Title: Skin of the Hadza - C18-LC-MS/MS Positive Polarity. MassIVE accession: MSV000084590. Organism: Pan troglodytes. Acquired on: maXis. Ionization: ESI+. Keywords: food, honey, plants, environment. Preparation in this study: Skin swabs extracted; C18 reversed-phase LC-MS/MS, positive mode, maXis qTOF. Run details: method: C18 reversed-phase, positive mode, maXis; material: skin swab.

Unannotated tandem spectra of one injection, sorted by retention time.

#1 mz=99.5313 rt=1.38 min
79.0139, 21
80.9430, 36
82.0144, 43
88.0235, 55
88.1049, 11
97.0288, 100

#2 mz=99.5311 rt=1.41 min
87.0018, 100
88.0210, 83
90.9474, 37
96.8850, 30
97.0272, 52

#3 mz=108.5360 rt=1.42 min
87.0074, 77
90.9531, 100
96.0063, 28
97.0122, 87
97.9879, 68
99.9480, 89

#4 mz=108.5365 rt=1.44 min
87.0499, 36
89.0085, 97
97.0244, 98
106.0346, 100

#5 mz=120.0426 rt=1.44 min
84.0088, 23
84.9597, 100
97.0284, 26
97.9917, 20
98.0271, 33
103.0504, 23
106.0284, 12
109.0343, 33
112.9765, 33

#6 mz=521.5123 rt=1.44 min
105.0358, 56
214.9966, 41
245.0436, 45
289.3301, 73
292.9158, 45
319.1519, 58
335.9144, 56
341.1160, 47
342.9361, 48
346.7610, 42
418.8145, 41
421.8430, 52
436.8711, 57
462.9899, 43
464.8870, 52
476.6938, 56
498.5029, 55
507.4923, 100

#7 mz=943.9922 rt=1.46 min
315.1895, 34
448.7987, 29
504.0626, 25
580.3708, 40
607.9637, 29
628.1044, 24
632.5769, 21
684.7087, 35
728.8382, 26
783.9020, 21
788.0155, 26
794.6990, 22
796.3533, 20
824.0311, 21
910.9090, 31
922.0197, 28
925.5306, 21
943.9951, 100

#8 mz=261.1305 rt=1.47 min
126.0809, 20
143.9983, 18
152.0002, 18
162.0491, 22
175.0139, 7
180.0150, 18
185.8880, 24
189.1223, 20
203.0418, 24
204.0330, 21
219.0295, 9
225.9510, 23
226.9592, 16
239.1351, 21
243.0216, 16
244.9595, 26
258.9384, 23
261.1296, 100

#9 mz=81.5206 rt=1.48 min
79.0148, 92
79.5183, 100

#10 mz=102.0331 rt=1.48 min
79.0171, 86
84.9621, 19
85.0268, 7
88.0216, 100
89.0217, 21
91.0288, 21
97.0290, 92
97.0532, 28
99.1187, 19
100.0055, 17
100.0324, 50

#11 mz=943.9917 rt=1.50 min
232.0801, 10
305.2523, 11
337.1111, 11
453.9359, 10
509.7214, 10
687.5535, 19
687.7725, 13
706.3911, 13
740.2738, 17
747.7740, 11
758.7747, 18
760.7585, 16
809.7130, 11
813.5476, 11
822.2585, 15
831.0273, 15
925.7924, 13
943.9977, 100

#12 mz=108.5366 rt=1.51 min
87.0041, 100
96.0082, 60
99.1307, 16

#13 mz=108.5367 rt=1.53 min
74.9704, 5
97.0278, 45
97.9879, 100
98.0135, 61
100.0593, 42

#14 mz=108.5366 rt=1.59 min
87.0025, 68
88.0041, 54
91.0004, 15
94.0410, 33
97.0289, 100
98.0153, 66

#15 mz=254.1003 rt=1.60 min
87.0406, 46
118.9884, 33
131.9750, 26
133.0827, 35
133.0988, 32
137.0965, 41
152.9626, 33
167.9303, 41
172.0957, 38
176.9288, 28
179.0508, 27
180.9981, 30
188.9556, 31
193.9845, 42
218.8884, 29
225.9182, 47
237.2206, 32
239.1454, 100

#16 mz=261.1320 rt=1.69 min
97.9955, 23
119.9619, 26
143.9978, 21
161.1366, 28
173.1016, 2
176.9312, 6
190.9612, 8
209.9970, 19
212.0071, 22
218.1417, 18
221.0614, 17
237.0979, 19
239.9350, 13
242.8696, 14
243.2323, 16
259.1110, 18
261.1293, 100

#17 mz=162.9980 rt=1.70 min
84.9571, 14
117.9798, 25
119.0815, 13
119.9771, 11
121.9706, 32
125.9826, 12
126.9709, 22
136.0786, 25
138.9815, 19
139.0002, 10
139.9822, 100
140.1300, 10
141.0777, 9
142.9803, 17
143.9959, 26
149.9773, 22
150.9772, 35
162.9951, 17

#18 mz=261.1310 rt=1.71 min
101.9835, 14
130.9992, 20
144.0013, 12
171.0181, 14
177.0213, 12
180.0177, 14
200.9296, 12
203.0290, 14
213.9833, 18
215.9217, 19
221.0468, 13
221.9967, 14
224.9122, 13
225.1449, 15
236.9114, 13
244.2071, 12
257.9987, 21
261.1290, 100

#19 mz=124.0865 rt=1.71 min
82.0198, 15
91.0269, 15
100.0273, 21
106.0039, 14
106.9908, 16
124.0847, 100

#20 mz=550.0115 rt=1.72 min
115.9608, 39
133.9692, 45
200.9972, 35
252.8860, 54
256.2326, 42
257.8774, 55
315.8854, 55
352.7510, 40
386.8926, 45
418.7900, 41
443.9934, 55
467.4453, 46
482.8209, 39
514.9680, 48
519.4987, 41
526.9980, 100
527.5048, 75
527.9871, 54

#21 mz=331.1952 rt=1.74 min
101.0600, 49
131.0356, 60
149.0617, 100
185.1677, 53
191.1785, 74
202.9241, 43
216.8927, 38
254.9961, 43
265.1046, 51
278.2146, 45
278.9414, 46
285.1619, 75
290.9420, 54
295.2068, 52
301.1702, 39
306.9354, 39
309.0114, 38
315.1932, 45

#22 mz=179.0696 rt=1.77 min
88.0153, 44
97.9897, 67
104.0093, 62
119.0491, 62
121.9803, 14
133.0618, 49
136.9918, 59
152.9970, 48
159.9654, 15
161.0081, 34
161.0577, 100
162.0627, 56
166.9809, 34
167.9767, 35
175.9832, 42
176.0123, 28
179.0663, 60

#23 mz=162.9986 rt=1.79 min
82.9388, 21
84.9608, 11
120.9745, 16
125.9894, 23
138.9839, 26
139.9824, 100
140.9786, 15
153.0634, 22

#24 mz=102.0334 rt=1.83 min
79.0174, 34
81.9244, 6
84.9591, 17
88.0218, 100
88.0806, 10
91.0269, 6
97.0316, 33
100.0313, 11

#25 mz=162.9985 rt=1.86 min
84.9553, 26
97.9719, 33
119.9706, 27
121.9758, 38
125.9809, 27
138.9861, 60
139.8218, 23
139.9797, 100
140.0264, 23
140.9880, 35
141.0376, 7
143.9615, 30
143.9949, 35
149.0850, 25
150.9674, 31
162.9991, 26

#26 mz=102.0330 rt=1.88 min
79.0179, 33
79.0366, 23
80.0171, 22
83.9740, 8
84.9584, 9
85.8703, 4
87.9536, 8
88.0230, 100
88.0506, 3
90.8940, 4
91.0252, 29
97.0288, 47
97.0608, 5
97.1196, 11

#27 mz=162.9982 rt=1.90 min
84.9589, 18
98.9919, 39
116.9497, 16
119.9748, 23
121.0705, 27
122.9680, 13
125.9825, 18
130.9785, 2
138.9907, 25
139.0095, 18
139.9827, 100
144.0013, 23
146.1043, 16
163.0004, 43

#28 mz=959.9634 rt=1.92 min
185.9770, 20
198.1878, 4
327.1566, 31
334.9594, 27
600.1489, 43
622.9067, 29
692.3394, 15
693.7002, 8
724.5006, 23
781.8196, 53
784.2898, 27
834.6959, 13
838.4625, 32
857.1491, 18
857.5799, 27
957.9883, 30
958.0723, 8
959.9629, 100

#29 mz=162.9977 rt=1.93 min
85.9992, 31
91.0646, 36
105.0335, 28
116.9646, 57
121.9690, 50
138.9789, 25
139.9810, 100
140.9883, 41
152.0243, 19
162.9970, 26

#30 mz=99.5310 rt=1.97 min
77.9973, 38
79.0208, 43
87.0052, 40
88.0204, 30
97.0287, 100
